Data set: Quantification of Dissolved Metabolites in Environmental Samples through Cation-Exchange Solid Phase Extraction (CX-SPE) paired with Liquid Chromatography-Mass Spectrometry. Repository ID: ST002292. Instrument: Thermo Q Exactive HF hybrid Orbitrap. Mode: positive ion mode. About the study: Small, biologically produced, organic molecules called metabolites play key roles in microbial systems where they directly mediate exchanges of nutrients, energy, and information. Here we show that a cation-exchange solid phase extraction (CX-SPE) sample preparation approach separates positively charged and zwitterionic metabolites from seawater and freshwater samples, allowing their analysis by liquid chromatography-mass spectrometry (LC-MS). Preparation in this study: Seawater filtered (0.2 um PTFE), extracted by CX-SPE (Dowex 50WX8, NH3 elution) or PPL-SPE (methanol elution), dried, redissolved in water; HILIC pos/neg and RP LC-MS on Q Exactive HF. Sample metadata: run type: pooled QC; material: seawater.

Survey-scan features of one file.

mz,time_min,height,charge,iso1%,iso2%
73.077,8.07,4.9e6,-,-,-
97.077,8.07,3.7e6,-,-,-
101.072,8.07,3.7e6,-,-,-
111.092,8.07,3.6e6,-,-,-
112.087,8.07,3.5e6,1,5,7
181.012,8.07,2.5e6,-,-,-
186.124,8.07,2.0e6,-,-,-
98.072,8.07,1.9e6,-,-,-
83.061,8.07,1.9e6,1,5,-
124.087,8.07,1.8e6,1,5,-
113.108,8.07,1.5e6,1,6,-
85.077,8.07,1.2e6,-,-,-
99.092,8.07,1.2e6,-,-,-
141.074,8.07,1.0e6,-,-,-
126.103,8.07,9.6e5,1,6,-
110.072,8.07,9.2e5,-,-,-
129.103,8.07,9.0e5,-,-,-
115.087,8.07,7.7e5,-,-,-
109.077,8.07,6.6e5,-,-,-
140.082,8.07,6.5e5,-,-,-
154.098,8.07,6.4e5,-,-,-
124.100,8.07,6.1e5,-,-,-
122.072,8.07,5.8e5,-,-,-
136.087,8.07,5.4e5,-,-,-
103.087,8.07,5.1e5,-,-,-
138.103,8.07,4.3e5,-,-,-
113.071,8.07,4.3e5,-,-,-
168.114,8.07,4.2e5,-,-,-
127.087,8.07,3.9e5,-,-,-
151.098,8.07,3.8e5,-,-,-
125.108,8.07,3.7e5,-,-,-
150.103,8.07,3.6e5,-,-,-
125.071,8.07,3.4e5,-,-,-
89.072,8.07,3.2e5,-,-,-
163.098,8.07,3.2e5,-,-,-
165.114,8.07,3.1e5,-,-,-
100.088,8.07,3.0e5,-,-,-
126.067,8.07,2.9e5,-,-,-
140.118,8.07,2.8e5,-,-,-
75.056,8.07,2.8e5,-,-,-
99.056,8.07,2.8e5,-,-,-
145.097,8.07,2.7e5,-,-,-
142.098,8.07,2.6e5,-,-,-
166.098,8.07,2.5e5,-,-,-
143.118,8.07,2.4e5,-,-,-
149.083,8.07,2.4e5,-,-,-
131.082,8.07,2.4e5,-,-,-
117.103,8.07,2.3e5,-,-,-
117.066,8.07,2.2e5,-,-,-
178.109,8.07,2.1e5,-,-,-
175.098,8.07,2.1e5,-,-,-
139.087,8.07,2.1e5,-,-,-
179.005,8.07,2.1e5,-,-,-
190.109,8.07,2.1e5,-,-,-
148.087,8.07,2.1e5,-,-,-
412.391,8.07,2.1e5,-,-,-
128.082,8.07,2.0e5,-,-,-
170.093,8.07,2.0e5,-,-,-
84.056,8.07,1.9e5,-,-,-
123.092,8.07,1.7e5,-,-,-
114.067,8.07,1.7e5,-,-,-
152.082,8.07,1.6e5,-,-,-
195.124,8.07,1.6e5,-,-,-
143.082,8.07,1.4e5,-,-,-
157.098,8.07,1.4e5,-,-,-
155.082,8.07,1.3e5,-,-,-
169.098,8.07,1.2e5,-,-,-
461.140,8.21,1.5e5,-,-,-
445.166,8.23,2.0e6,1,16,8
60.058,8.26,4.1e5,-,-,-
139.050,8.29,1.2e6,1,7,-
138.055,8.29,1.1e6,1,8,8
140.038,8.34,1.8e5,-,-,-
130.159,8.40,2.6e5,-,-,-
91.030,8.40,2.4e5,-,-,-
102.092,8.40,2.3e5,-,-,-
114.092,8.42,2.3e5,-,-,-
197.040,8.45,8.2e5,1,4,99
117.114,8.45,4.8e5,1,4,-
412.391,8.46,3.0e5,-,-,-
354.337,8.46,1.7e5,-,-,-
104.071,8.53,1.3e6,1,4,-
130.123,8.53,1.4e5,-,-,-
112.051,8.54,5.4e5,-,-,-
244.093,8.56,2.0e5,1,17,-
130.159,8.57,2.7e5,1,11,-
222.113,8.57,1.4e5,1,18,-
60.058,8.59,4.2e5,-,-,-
102.092,8.59,2.3e5,-,-,-
126.137,8.59,1.6e5,-,-,-
62.983,8.64,1.7e5,-,-,-
152.057,8.74,4.8e5,1,5,-
155.054,8.76,4.2e5,1,5,-
174.039,8.76,1.6e5,-,-,-
177.036,8.76,1.5e5,-,-,-
339.622,8.81,1.9e5,-,-,-
60.058,8.82,4.4e5,-,-,-
121.032,8.85,2.5e6,1,4,5
445.166,8.85,2.3e6,1,17,-
122.082,8.85,5.4e5,1,5,-
128.954,8.85,2.7e5,-,-,-
656.254,8.85,1.3e5,-,-,-
218.150,8.87,3.3e5,1,12,-
295.130,8.87,2.0e5,1,19,-
179.085,8.87,1.7e5,-,-,-
160.097,8.88,4.9e6,1,7,1
95.025,8.95,1.3e5,-,-,-
212.033,8.95,1.3e5,-,-,-
271.152,8.96,2.3e5,-,-,-
447.160,8.98,1.8e5,-,-,-
100.113,8.99,2.1e5,-,-,-
270.149,9.06,2.2e6,-,-,-
128.954,9.07,2.6e5,-,-,-
461.140,9.07,1.5e5,1,21,-
182.082,9.09,1.8e5,-,-,-
198.124,9.10,1.3e5,-,-,-
235.081,9.13,4.6e5,-,-,-
60.058,9.18,4.2e5,-,-,-
224.129,9.21,7.5e5,1,13,-
189.124,9.31,7.5e5,1,9,-
116.071,9.32,1.3e6,1,5,-
70.066,9.32,2.4e5,-,-,-
503.125,9.35,2.2e5,1,34,-
123.115,9.37,6.4e5,1,7,-
166.054,9.37,3.6e5,1,7,6
100.076,9.37,1.9e5,-,-,-
122.109,9.37,1.5e5,-,-,-
212.095,9.38,4.6e7,-,-,-
194.118,9.38,8.9e5,1,11,-
153.090,9.38,8.2e5,-,-,-
214.100,9.38,3.6e5,-,-,-
257.154,9.38,3.5e5,1,10,-
155.088,9.38,2.8e5,-,-,-
114.092,9.38,2.3e5,1,10,-
294.033,9.38,1.5e5,-,-,-
349.995,9.38,1.4e5,-,-,-
117.114,9.40,1.3e6,1,5,-
80.949,9.40,3.0e5,-,-,-
169.072,9.40,2.2e5,-,-,-
213.095,9.40,1.9e5,-,-,-
91.030,9.43,2.4e5,-,-,-
213.099,9.45,3.4e6,-,-,-
292.036,9.45,3.9e5,-,-,-
152.057,9.45,1.9e5,-,-,-
85.077,9.46,2.2e5,-,-,-
284.099,9.46,1.9e5,1,13,-
103.087,9.46,1.3e5,-,-,-
245.187,9.48,1.3e5,-,-,-
262.129,9.54,1.1e6,1,11,-
114.092,9.54,2.2e5,-,-,-
106.087,9.65,2.3e5,-,-,-
429.017,9.65,1.4e5,-,-,-
144.982,9.70,5.4e5,1,5,-
213.095,9.70,1.7e5,-,-,-
234.078,9.71,6.1e6,-,-,-
445.166,9.71,2.1e6,1,16,-
250.052,9.71,8.6e5,1,9,10
411.990,9.71,1.4e5,-,-,-
461.140,9.71,1.4e5,-,-,-
97.077,9.76,3.5e5,1,6,-
143.082,9.78,1.7e7,1,6,-
132.102,9.78,4.1e6,1,7,-
60.045,9.78,1.1e6,-,-,-
236.073,9.78,3.0e5,-,-,-
201.135,9.78,1.6e5,-,-,-
146.981,9.84,2.5e5,-,-,-
385.130,9.84,1.3e5,1,19,-
447.160,9.88,1.6e5,-,-,-
162.113,9.99,7.0e6,1,7,1
73.077,10.01,3.1e5,-,-,-
87.092,10.01,2.0e5,-,-,-
241.130,10.04,1.8e5,1,8,-
135.048,10.06,4.0e6,1,5,4
146.118,10.10,3.9e6,1,7,-
62.061,10.15,3.1e5,-,-,-
144.102,10.15,1.5e5,-,-,-
91.030,10.17,2.0e5,-,-,-
277.090,10.18,3.0e5,1,14,-
120.066,10.18,1.5e5,-,-,-
236.150,10.21,1.9e5,1,17,-
100.076,10.25,1.7e5,-,-,-
60.058,10.28,5.1e5,-,-,-
126.022,10.31,1.3e5,-,-,-
130.047,10.39,3.7e5,-,-,-
90.056,10.44,2.1e5,-,-,-
60.058,10.58,4.6e5,-,-,-
91.030,10.58,2.0e5,-,-,-
212.033,10.65,1.7e5,-,-,-
156.077,10.71,2.7e5,-,-,-
130.123,10.76,2.2e5,1,8,-
157.074,10.76,1.3e5,-,-,-
60.058,10.78,4.5e5,-,-,-
90.056,10.89,1.5e5,-,-,-
93.074,10.94,3.1e5,-,-,-
60.058,10.95,4.5e5,-,-,-
132.066,10.97,2.4e5,1,6,-
100.113,10.98,2.0e5,-,-,-
179.074,11.10,2.8e5,1,9,-
147.077,11.18,2.2e5,-,-,-
130.050,11.18,1.3e5,-,-,-
132.077,11.27,1.9e6,1,5,1
258.111,11.27,1.8e5,1,9,-
159.077,11.31,3.0e5,1,7,-
75.101,11.37,1.5e5,-,-,-
93.022,11.44,1.4e5,-,-,-
148.061,11.47,1.2e5,-,-,-
353.056,11.57,6.9e5,1,10,-
91.030,11.57,1.8e5,-,-,-
375.038,11.57,1.4e5,1,12,-
60.058,11.62,4.5e5,-,-,-
90.056,11.77,1.5e5,-,-,-
365.106,11.85,1.3e5,1,16,-
148.061,11.90,1.4e5,-,-,-
60.058,12.05,4.5e5,-,-,-
159.077,12.11,1.6e5,-,-,-
176.103,12.11,1.5e5,1,7,-
87.092,12.23,4.3e6,1,4,-
73.077,12.23,3.1e6,-,-,-
101.072,12.23,1.1e6,-,-,-
98.072,12.23,8.0e5,-,-,-
60.058,12.23,6.9e5,-,-,-
85.077,12.23,6.6e5,-,-,-
102.067,12.23,4.8e5,-,-,-
99.092,12.23,4.7e5,-,-,-
115.087,12.23,4.2e5,-,-,-
130.098,12.23,3.5e5,-,-,-
154.098,12.23,3.0e5,-,-,-
89.072,12.23,2.6e5,-,-,-
127.087,12.23,2.2e5,-,-,-
136.087,12.23,2.0e5,-,-,-
138.103,12.23,1.9e5,-,-,-
131.082,12.23,1.9e5,-,-,-
101.108,12.23,1.8e5,-,-,-
116.082,12.23,1.8e5,-,-,-
169.109,12.23,1.8e5,-,-,-
126.067,12.23,1.7e5,-,-,-
140.119,12.23,1.6e5,-,-,-
100.088,12.23,1.6e5,-,-,-
156.114,12.23,1.5e5,-,-,-
165.114,12.23,1.5e5,-,-,-
117.103,12.23,1.4e5,-,-,-
88.088,12.23,1.4e5,-,-,-
152.119,12.23,1.3e5,-,-,-
84.056,12.23,1.3e5,-,-,-
97.077,12.24,1.3e6,-,-,-
111.092,12.24,1.3e6,1,5,-
113.108,12.24,5.3e5,-,-,-
126.103,12.24,4.9e5,1,6,-
114.103,12.24,3.6e5,-,-,-
129.103,12.24,3.5e5,-,-,-
103.087,12.24,3.2e5,-,-,-
140.082,12.24,3.1e5,-,-,-
109.077,12.24,3.0e5,1,9,-
143.082,12.24,2.9e5,-,-,-
113.071,12.24,2.6e5,-,-,-
181.012,12.24,2.1e5,-,-,-
144.113,12.24,1.9e5,-,-,-
99.056,12.24,1.8e5,-,-,-
117.066,12.24,1.8e5,-,-,-
168.114,12.24,1.8e5,-,-,-
142.098,12.24,1.6e5,-,-,-
145.097,12.24,1.6e5,-,-,-
122.072,12.24,1.5e5,-,-,-
137.083,12.24,1.4e5,-,-,-
151.098,12.24,1.4e5,-,-,-
128.082,12.24,1.4e5,-,-,-
150.103,12.24,1.3e5,-,-,-
170.093,12.24,1.3e5,-,-,-
179.036,12.29,1.6e5,-,-,-
60.058,12.46,4.6e5,-,-,-
87.092,12.47,5.5e5,1,5,-
146.118,12.62,7.4e5,1,7,-
377.146,12.69,5.7e5,-,-,-
372.191,12.69,4.2e5,-,-,-
60.058,12.70,4.4e5,-,-,-
100.113,12.74,1.9e5,-,-,-
189.005,12.85,1.9e5,-,-,-
184.980,12.85,1.5e5,-,-,-
173.031,12.87,1.3e5,-,-,-
60.058,13.15,4.5e5,-,-,-
62.983,13.23,3.4e5,-,-,-
87.092,13.28,2.8e5,-,-,-
60.058,13.44,4.4e5,-,-,-
87.092,13.53,2.7e5,-,-,-
60.058,13.59,4.3e5,-,-,-
60.058,13.86,4.6e5,-,-,-
91.030,14.07,1.5e5,-,-,-
128.954,14.09,2.3e6,1,2,-
234.918,14.09,2.6e5,-,-,-
168.946,14.10,2.0e5,-,-,-
144.928,14.17,2.4e5,-,-,-
274.911,14.17,1.4e5,-,-,-
87.092,14.42,1.9e5,-,-,-
268.947,14.45,1.6e5,1,9,-
60.058,14.48,4.4e5,-,-,-
319.108,14.50,4.8e5,1,11,5
246.965,14.50,3.9e5,-,-,-
287.992,14.50,1.5e5,1,10,-
156.949,14.65,1.9e5,-,-,-
60.058,14.76,4.8e5,-,-,-
284.870,14.84,2.3e5,-,-,-
204.913,14.84,1.8e5,-,-,-
354.027,14.89,1.7e5,1,9,-
262.888,14.92,8.0e5,-,-,-
60.058,14.92,5.5e5,-,-,-
220.916,14.97,1.3e5,-,-,-
215.081,14.99,2.2e6,-,-,-
142.939,14.99,8.3e5,-,-,-
137.983,14.99,2.6e5,-,-,-
133.028,14.99,1.5e5,-,-,-
257.933,15.00,1.5e5,-,-,-
60.065,15.02,2.1e6,-,-,-
60.058,15.02,5.8e5,1,9,-
270.149,15.07,2.4e6,1,9,5
382.838,15.07,3.3e5,-,-,-
164.921,15.13,9.1e5,-,-,-
306.852,15.13,1.4e5,-,-,-
204.913,15.22,2.5e5,-,-,-
87.092,15.37,1.5e5,-,-,-
162.009,15.76,1.9e5,-,-,-
179.035,15.80,1.7e5,-,-,-
60.058,15.94,5.4e5,-,-,-
189.160,16.93,1.7e5,-,-,-
104.108,17.23,1.1e6,1,5,-
60.058,17.33,5.8e5,-,-,-
60.058,18.22,5.5e5,-,-,-
61.049,18.76,1.8e5,-,-,-
60.058,19.57,5.3e5,-,-,-
62.983,21.11,3.5e5,-,-,-
274.911,21.20,1.9e5,-,-,-
128.954,21.28,3.0e6,-,-,-
144.928,21.28,2.4e5,-,-,-
145.076,21.44,1.7e5,-,-,-
60.058,21.47,5.3e5,-,-,-
87.092,21.52,2.6e6,-,-,-
73.077,21.52,2.4e6,-,-,-
111.092,21.52,1.6e6,-,-,-
126.103,21.52,7.2e5,-,-,-
103.087,21.52,6.3e5,-,-,-
109.077,21.52,4.1e5,-,-,-
96.056,21.52,3.7e5,-,-,-
127.087,21.52,2.4e5,-,-,-
115.087,21.52,2.3e5,-,-,-
117.103,21.52,2.1e5,-,-,-
142.098,21.52,2.1e5,-,-,-
151.098,21.52,2.1e5,-,-,-
99.092,21.52,2.0e5,-,-,-
89.072,21.52,1.9e5,-,-,-
138.103,21.52,1.4e5,-,-,-
131.082,21.52,1.3e5,-,-,-
101.108,21.52,1.2e5,-,-,-
